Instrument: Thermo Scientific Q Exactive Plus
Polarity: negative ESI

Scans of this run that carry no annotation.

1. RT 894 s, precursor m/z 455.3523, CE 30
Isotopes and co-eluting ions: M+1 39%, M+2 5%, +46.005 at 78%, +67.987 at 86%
<mz_array>67.9589 67.9631 92.1138 345.2240 455.3524</mz_array>
<intensity_array>0.064 0.054 0.016 0.019 1.000</intensity_array>

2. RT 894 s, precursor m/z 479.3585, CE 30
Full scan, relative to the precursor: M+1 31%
<mz_array>67.9459 67.9572 67.9626 96.1084 100.1135 183.1629 214.0713 264.2300 452.1634</mz_array>
<intensity_array>0.377 1.000 0.308 0.307 0.352 0.324 0.302 0.334 0.306</intensity_array>

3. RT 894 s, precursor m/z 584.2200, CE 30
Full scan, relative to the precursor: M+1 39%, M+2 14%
<mz_array>61.9883</mz_array>
<intensity_array>1.000</intensity_array>

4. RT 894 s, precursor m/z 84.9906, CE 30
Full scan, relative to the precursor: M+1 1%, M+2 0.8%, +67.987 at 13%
<mz_array>55.2665 62.9953 66.4609 67.7159 70.6190 73.9135</mz_array>
<intensity_array>0.895 0.743 0.744 0.846 1.000 0.823</intensity_array>

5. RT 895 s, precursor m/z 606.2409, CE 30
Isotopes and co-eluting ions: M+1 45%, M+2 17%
<mz_array>65.0045 82.9710 84.0090 209.1947 345.9522 361.1340 453.3841 503.2148 504.2168</mz_array>
<intensity_array>0.034 0.029 1.000 0.032 0.041 0.047 0.041 0.288 0.064</intensity_array>

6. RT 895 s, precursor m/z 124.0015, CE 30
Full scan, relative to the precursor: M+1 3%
<mz_array>61.9481 70.6198 114.7942</mz_array>
<intensity_array>0.795 1.000 0.963</intensity_array>

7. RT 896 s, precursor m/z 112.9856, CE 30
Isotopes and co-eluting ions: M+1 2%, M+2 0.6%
<mz_array>50.6739 71.7684</mz_array>
<intensity_array>0.882 1.000</intensity_array>

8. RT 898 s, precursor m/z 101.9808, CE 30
<mz_array>67.1662 82.9948 83.6584 92.6664</mz_array>
<intensity_array>0.971 0.862 1.000 0.889</intensity_array>

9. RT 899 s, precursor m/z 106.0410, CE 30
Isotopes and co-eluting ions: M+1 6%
<mz_array>68.5345 73.2023 74.7323 75.5944 76.9610 79.8934 97.4406</mz_array>
<intensity_array>1.000 0.224 0.210 0.247 0.260 0.205 0.621</intensity_array>

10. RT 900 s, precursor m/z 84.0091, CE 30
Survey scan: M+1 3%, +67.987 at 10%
<mz_array>58.2853 72.0822</mz_array>
<intensity_array>1.000 0.970</intensity_array>

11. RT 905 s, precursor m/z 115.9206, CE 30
<mz_array>60.8314 68.4336 68.4375 73.4846 87.8035 92.5657 97.4409</mz_array>
<intensity_array>0.333 0.848 0.763 0.333 0.322 0.320 1.000</intensity_array>

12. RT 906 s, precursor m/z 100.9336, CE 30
<mz_array>50.5736 67.7958 88.1879 96.9169 97.4367 97.4433 98.1918</mz_array>
<intensity_array>0.120 1.000 0.117 0.119 0.334 0.252 0.098</intensity_array>

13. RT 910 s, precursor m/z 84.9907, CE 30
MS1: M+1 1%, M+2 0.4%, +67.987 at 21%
<mz_array>60.6477 61.0564 70.4487</mz_array>
<intensity_array>0.854 1.000 0.994</intensity_array>

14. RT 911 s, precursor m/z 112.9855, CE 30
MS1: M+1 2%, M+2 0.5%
<mz_array>54.4393 68.8266 90.7441 95.5994 109.0487</mz_array>
<intensity_array>1.000 0.877 0.899 0.926 0.891</intensity_array>

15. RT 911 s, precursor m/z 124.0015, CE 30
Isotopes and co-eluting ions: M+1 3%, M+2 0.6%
<mz_array>51.7114 62.8168 71.3180 118.3494</mz_array>
<intensity_array>0.868 0.986 0.869 1.000</intensity_array>

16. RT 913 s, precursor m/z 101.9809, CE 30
<mz_array>66.5127 68.1745 81.3241 97.4382 98.4545</mz_array>
<intensity_array>0.237 1.000 0.276 0.733 0.227</intensity_array>

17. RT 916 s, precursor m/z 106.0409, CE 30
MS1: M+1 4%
<mz_array>54.3089 104.1168</mz_array>
<intensity_array>0.789 1.000</intensity_array>

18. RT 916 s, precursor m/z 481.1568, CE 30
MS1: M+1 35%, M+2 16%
<mz_array>50.0193 67.9456 67.9517 67.9563 96.9600 151.9067 206.9576 278.9231 435.1507</mz_array>
<intensity_array>0.134 0.121 0.390 0.183 1.000 0.121 0.132 0.141 0.309</intensity_array>

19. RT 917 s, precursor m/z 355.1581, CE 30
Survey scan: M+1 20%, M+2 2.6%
<mz_array>52.0418 80.0402 99.9257 100.9335 115.9204 116.9284 280.1506 311.1704 343.1552 355.1580</mz_array>
<intensity_array>0.025 0.034 0.394 0.069 0.215 0.905 0.038 0.050 0.072 1.000</intensity_array>

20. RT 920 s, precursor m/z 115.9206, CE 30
<mz_array>87.5294 93.3308</mz_array>
<intensity_array>1.000 0.934</intensity_array>

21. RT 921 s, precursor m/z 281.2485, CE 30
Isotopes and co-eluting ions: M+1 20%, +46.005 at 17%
<mz_array>281.1831 281.2483 281.3121</mz_array>
<intensity_array>0.008 1.000 0.007</intensity_array>

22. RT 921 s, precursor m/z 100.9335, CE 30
<mz_array>55.0070</mz_array>
<intensity_array>1.000</intensity_array>

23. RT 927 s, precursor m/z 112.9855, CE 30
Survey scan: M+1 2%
<mz_array>73.2801 74.0333</mz_array>
<intensity_array>1.000 0.826</intensity_array>

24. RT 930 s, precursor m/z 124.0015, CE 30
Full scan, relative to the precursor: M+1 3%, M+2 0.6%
<mz_array>53.6521 63.1891 70.5403 71.3148 87.9301 91.7553 101.7585 111.7914</mz_array>
<intensity_array>0.921 0.928 0.848 0.916 1.000 0.948 0.902 0.936</intensity_array>

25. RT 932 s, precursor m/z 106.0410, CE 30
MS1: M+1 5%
<mz_array>58.0208 85.4021 89.2802</mz_array>
<intensity_array>0.966 1.000 0.985</intensity_array>

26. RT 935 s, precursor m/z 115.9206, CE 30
<mz_array>50.0211 82.0189 82.6777 110.3502</mz_array>
<intensity_array>0.766 0.984 1.000 0.910</intensity_array>

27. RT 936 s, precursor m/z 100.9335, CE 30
<mz_array>55.2129 55.8837 68.4881 69.0332 76.3355 83.2748 84.7764 89.1693 90.0589</mz_array>
<intensity_array>0.848 0.753 0.922 0.948 0.888 1.000 0.738 0.830 0.862</intensity_array>

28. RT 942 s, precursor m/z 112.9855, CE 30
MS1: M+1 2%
<mz_array>57.6910 61.2252 96.9723</mz_array>
<intensity_array>0.899 1.000 0.966</intensity_array>

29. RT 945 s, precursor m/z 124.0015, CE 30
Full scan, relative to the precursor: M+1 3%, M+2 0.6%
<mz_array>63.8625 81.5593 97.4412 101.8740 111.9403</mz_array>
<intensity_array>0.956 0.963 0.920 0.881 1.000</intensity_array>

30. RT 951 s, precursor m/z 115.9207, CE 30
<mz_array>68.3138 70.8559 85.1858</mz_array>
<intensity_array>1.000 0.723 0.711</intensity_array>
